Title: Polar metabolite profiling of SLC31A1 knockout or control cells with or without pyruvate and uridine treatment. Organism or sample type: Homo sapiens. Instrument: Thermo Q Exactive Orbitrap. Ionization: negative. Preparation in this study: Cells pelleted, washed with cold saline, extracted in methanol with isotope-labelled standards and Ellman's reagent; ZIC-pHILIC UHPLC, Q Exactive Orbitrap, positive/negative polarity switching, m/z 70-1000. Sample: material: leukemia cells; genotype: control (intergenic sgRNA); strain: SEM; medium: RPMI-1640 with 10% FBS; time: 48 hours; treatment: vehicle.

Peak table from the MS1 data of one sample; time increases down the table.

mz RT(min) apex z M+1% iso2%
767.419 17.88 7.5e5 - - -
442.865 17.88 7.1e5 - - -
686.282 17.88 6.1e5 - - -
719.266 17.88 5.7e5 - - -
162.953 17.88 5.4e5 - - -
895.373 17.88 5.0e5 - - -
481.888 17.88 3.2e5 - - -
134.973 17.88 2.9e5 - - -
944.028 17.88 2.8e5 - - -
454.352 17.88 2.8e5 - - -
951.195 17.88 2.1e5 - - -
335.398 17.88 1.9e5 - - -
645.293 17.88 1.8e5 - - -
489.854 17.88 1.8e5 - - -
76.200 17.88 1.7e5 - - -
70.313 17.88 1.7e5 - - -
600.817 17.88 1.5e5 - - -
143.108 17.88 1.4e5 - - -
102.990 17.88 1.2e5 - - -
242.946 17.88 1.2e5 - - -
262.919 17.88 1.0e5 - - -
222.927 17.88 1.0e5 - - -
81.991 17.88 1.0e5 - - -
84.991 17.88 9.1e4 - - -
116.035 17.88 8.9e4 - - -
441.895 17.88 7.7e4 - - -
386.882 17.88 7.3e4 - - -
270.929 17.90 4.5e5 - - -
468.855 17.90 3.0e5 - - -
449.862 17.90 2.0e5 - - -
684.112 17.90 1.3e5 - - -
254.929 17.90 8.3e4 - - -
144.976 17.91 1.5e6 - - -
96.988 17.91 1.3e6 - - -
82.975 17.91 1.0e6 - - -
272.922 17.91 9.2e5 - - -
983.679 17.91 7.0e5 - - -
739.262 17.91 6.1e5 2 51 -
484.850 17.91 5.4e5 - - -
362.892 17.91 4.7e5 - - -
147.963 17.91 4.6e5 - - -
970.689 17.91 4.4e5 - - -
792.246 17.91 3.7e5 2 86 -
878.215 17.91 2.8e5 2 72 -
150.963 17.91 2.7e5 - - -
760.760 17.91 2.5e5 - - -
82.973 17.91 1.8e5 - - -
211.953 17.91 1.7e5 - - -
378.886 17.91 1.7e5 - - -
732.430 17.91 1.6e5 - - -
73.978 17.91 1.6e5 - - -
146.987 17.91 1.6e5 - - -
182.005 17.91 1.5e5 - - -
498.819 17.91 1.5e5 - - -
91.638 17.91 1.2e5 - - -
401.084 17.91 1.0e5 - - -
655.292 17.91 8.4e4 - - -
295.907 17.93 1.6e6 - - -
399.885 17.93 1.4e6 - - -
312.915 17.93 1.0e6 - - -
402.872 17.93 9.6e5 1 7 -
522.863 17.93 6.1e5 - - -
666.283 17.93 5.5e5 - - -
653.799 17.93 4.9e5 - - -
560.318 17.93 3.6e5 - - -
400.924 17.93 2.4e5 - - -
334.939 17.93 2.2e5 - - -
294.939 17.93 1.7e5 - - -
228.909 17.93 1.7e5 - - -
574.821 17.93 1.2e5 - - -
401.370 17.93 1.5e6 1 10 -
253.927 17.93 1.4e6 - - -
482.871 17.93 1.4e6 1 8 -
758.759 17.93 1.3e6 - - -
230.936 17.93 1.1e6 - - -
877.714 17.93 1.0e6 1 20 -
507.836 17.93 9.8e5 1 39 -
269.928 17.93 6.1e5 - - -
732.095 17.93 5.5e5 - - -
547.828 17.93 5.4e5 - - -
873.384 17.93 4.9e5 - - -
772.251 17.93 4.7e5 - - -
505.849 17.93 4.6e5 - - -
686.782 17.93 4.0e5 - - -
400.841 17.93 3.7e5 - - -
825.232 17.93 3.1e5 - - -
400.896 17.93 3.1e5 - - -
99.006 17.93 3.0e5 - - -
580.314 17.93 2.9e5 - - -
334.918 17.93 2.9e5 - - -
294.887 17.93 2.8e5 - - -
620.816 17.93 2.4e5 - - -
225.969 17.93 2.3e5 - - -
790.077 17.93 2.0e5 - - -
270.962 17.93 2.0e5 - - -
454.852 17.93 1.6e5 - - -
646.791 17.93 1.6e5 - - -
694.805 17.93 1.5e5 - - -
306.922 17.93 1.5e5 - - -
555.826 17.93 1.4e5 - - -
145.987 17.93 1.3e5 - - -
335.931 17.93 1.2e5 - - -
268.974 17.93 1.2e5 - - -
297.915 17.93 1.2e5 - - -
661.451 17.93 1.2e5 - - -
83.726 17.93 9.9e4 - - -
611.816 17.93 9.8e4 - - -
417.862 17.93 7.1e4 - - -
908.712 17.96 1.2e6 - - -
897.710 17.96 1.1e6 - - -
368.885 17.96 8.8e5 - - -
754.088 17.96 7.9e5 - - -
950.694 17.96 6.5e5 - - -
614.804 17.96 5.3e5 - - -
588.837 17.96 4.7e5 - - -
845.230 17.96 4.4e5 - - -
375.923 17.96 4.4e5 - - -
244.963 17.96 4.0e5 - - -
243.979 17.96 3.5e5 - - -
692.786 17.96 2.7e5 - - -
156.955 17.96 2.6e5 - - -
838.397 17.96 2.0e5 - - -
628.831 17.96 1.9e5 - - -
229.023 17.96 1.9e5 - - -
458.827 17.96 1.8e5 - - -
726.780 17.96 1.7e5 - - -
719.099 17.96 1.7e5 - - -
103.414 17.96 1.7e5 - - -
96.977 17.96 1.6e5 - - -
101.989 17.96 1.5e5 - - -
439.863 17.96 1.3e5 - - -
100.219 17.96 1.2e5 - - -
527.330 17.96 1.2e5 - - -
350.929 17.96 9.8e4 - - -
453.851 17.98 1.3e6 - - -
654.791 17.98 5.1e5 - - -
163.994 17.98 6.0e5 - - -
838.064 17.98 6.0e5 - - -
860.053 17.98 5.0e5 - - -
372.894 17.98 1.7e5 - - -
230.947 17.98 1.6e5 - - -
305.920 17.98 1.1e5 - - -
434.857 17.98 1.1e5 - - -
412.886 17.98 1.0e5 - - -
641.780 17.98 9.8e4 - - -
614.305 17.98 7.2e4 - - -
343.897 18.01 5.6e5 - - -
898.712 18.01 1.4e5 - - -
248.973 18.01 1.4e5 - - -
115.076 18.01 1.1e5 - - -
229.028 18.01 1.0e5 - - -
478.858 18.01 9.8e4 - - -
138.015 18.01 9.6e4 - - -
76.200 18.01 9.5e4 - - -
176.976 18.01 8.7e4 - - -
400.814 18.02 1.5e5 - - -
228.923 18.03 2.8e5 - - -
759.766 18.03 2.0e5 - - -
865.731 18.03 1.7e5 - - -
71.014 18.03 1.1e5 - - -
684.112 18.03 9.6e4 - - -
335.058 18.03 9.5e4 - - -
246.930 18.03 8.7e4 - - -
417.863 18.03 7.6e4 - - -
285.990 18.03 7.3e4 - - -
694.804 18.03 7.3e4 - - -
124.002 18.05 5.0e5 - - -
188.932 18.05 1.4e5 - - -
966.017 18.05 1.4e5 - - -
102.990 18.05 1.1e5 - - -
400.654 18.05 8.0e4 - - -
350.977 18.05 7.2e4 - - -
122.963 18.08 1.6e5 - - -
138.999 18.08 1.5e5 - - -
146.987 18.08 1.0e5 - - -
118.030 18.08 1.0e5 - - -
306.986 18.10 4.5e5 - - -
162.954 18.10 4.4e5 - - -
162.970 18.10 1.5e5 - - -
182.005 18.10 1.1e5 - - -
799.731 18.13 1.5e5 - - -
808.063 18.13 7.9e4 - - -
220.919 18.13 7.2e4 - - -
726.752 18.15 2.8e5 - - -
693.767 18.15 2.5e5 - - -
779.735 18.15 2.5e5 - - -
180.958 18.15 7.1e4 - - -
673.769 18.18 4.0e5 - - -
620.786 18.18 2.6e5 1 24 -
461.838 18.18 1.3e5 - - -
200.958 18.18 1.3e5 - - -
905.697 18.18 1.3e5 - - -
587.799 18.18 1.2e5 - - -
567.802 18.20 2.2e5 1 23 -
409.357 18.20 1.0e5 - - -
409.856 18.20 8.8e4 - - -
355.873 18.20 9.4e5 1 11 -
628.774 18.20 8.0e5 - - -
640.782 18.20 2.9e5 1 22 -
946.672 18.20 2.7e5 - - -
